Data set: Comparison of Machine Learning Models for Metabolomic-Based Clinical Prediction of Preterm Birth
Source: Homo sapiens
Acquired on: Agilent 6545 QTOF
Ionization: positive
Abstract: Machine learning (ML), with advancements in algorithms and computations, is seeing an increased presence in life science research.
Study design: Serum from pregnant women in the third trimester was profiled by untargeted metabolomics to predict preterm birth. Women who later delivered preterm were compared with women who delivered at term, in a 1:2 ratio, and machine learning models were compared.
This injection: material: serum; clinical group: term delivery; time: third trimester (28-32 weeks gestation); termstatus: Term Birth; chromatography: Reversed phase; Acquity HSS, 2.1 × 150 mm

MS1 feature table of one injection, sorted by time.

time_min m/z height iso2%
0.95 191.040 7.9e2 -
0.95 116.107 5.4e2 -
0.95 261.180 7.3e2 -
0.95 357.235 5.3e2 -
0.96 345.274 3.3e3 -
0.96 365.300 9.1e2 -
0.96 100.112 8.1e2 -
0.96 453.966 5.5e2 -
0.96 286.212 4.6e2 -
0.96 215.141 1.0e3 -
0.96 342.211 7.4e2 -
0.96 204.159 6.9e2 -
0.96 123.117 5.8e2 -
0.97 172.133 2.9e3 -
0.97 301.248 2.3e3 -
0.97 176.128 1.7e3 -
0.97 134.118 1.4e3 -
0.97 215.176 8.1e2 -
0.97 208.155 6.8e2 -
0.97 306.152 6.3e2 -
0.97 217.155 6.2e2 -
0.97 162.051 5.6e2 -
0.97 198.113 5.6e2 -
0.97 439.329 5.5e2 -
0.97 276.217 2.6e3 -
0.97 302.130 2.0e3 -
0.97 156.138 1.4e3 -
0.97 218.175 1.1e3 -
0.97 395.302 9.8e2 -
0.97 143.118 9.7e2 -
0.97 138.091 6.3e2 -
0.97 216.160 6.0e2 -
0.97 234.169 5.4e2 -
0.97 178.087 4.9e2 -
0.98 102.092 2.5e3 -
0.98 188.128 1.4e3 -
0.98 190.144 1.3e3 -
0.98 270.958 9.1e2 -
0.98 208.069 7.6e2 -
0.98 154.085 6.1e2 -
0.98 98.097 5.2e2 -
0.98 157.097 5.1e2 -
0.99 115.069 1.9e3 -
0.99 241.155 1.1e3 -
0.99 186.149 7.1e2 -
0.99 148.060 5.5e2 -
0.99 209.090 5.5e2 -
0.99 208.095 5.0e2 -
0.99 328.222 4.9e2 -
0.99 180.101 1.4e3 -
0.99 446.175 4.7e2 -
1.00 147.077 1.7e3 -
1.00 123.092 1.3e3 -
1.01 102.127 2.2e3 -
1.01 213.123 9.4e2 -
1.01 159.028 7.6e2 -
1.01 205.068 7.1e2 -
1.01 172.041 5.1e2 -
1.01 119.090 2.9e3 -
1.01 142.047 9.1e2 -
1.01 136.075 7.5e2 -
1.02 182.081 3.1e3 -
1.02 186.112 1.6e3 -
1.02 120.066 1.2e3 -
1.02 129.066 9.6e2 -
1.02 291.104 8.9e2 -
1.02 247.078 5.6e2 -
1.02 194.556 5.1e2 -
1.02 136.112 4.7e2 -
1.02 214.071 1.6e3 -
1.02 260.113 9.7e2 -
1.02 261.094 7.9e2 -
1.03 148.097 2.3e3 -
1.03 205.048 1.8e3 -
1.03 263.110 1.8e3 -
1.03 187.109 7.6e2 -
1.03 240.084 7.2e2 -
1.03 202.108 6.5e2 -
1.03 282.118 6.0e2 -
1.03 219.084 5.7e2 -
1.04 217.118 6.5e2 -
1.04 320.157 5.1e2 -
1.04 162.076 4.6e2 -
1.04 170.080 1.1e3 -
1.04 128.070 8.0e2 -
1.04 284.169 7.4e2 -
1.05 186.087 3.2e3 -
1.05 150.058 2.4e3 -
1.05 198.074 1.6e3 -
1.05 262.128 1.1e3 -
1.05 168.064 8.2e2 -
1.05 217.068 7.8e2 -
1.05 126.055 6.3e2 -
1.05 172.096 5.9e2 -
1.05 204.124 5.1e2 -
1.05 242.112 5.0e2 -
1.05 190.107 1.0e3 -
1.05 232.118 7.5e2 -
1.05 216.098 6.8e2 -
1.05 142.086 6.4e2 -
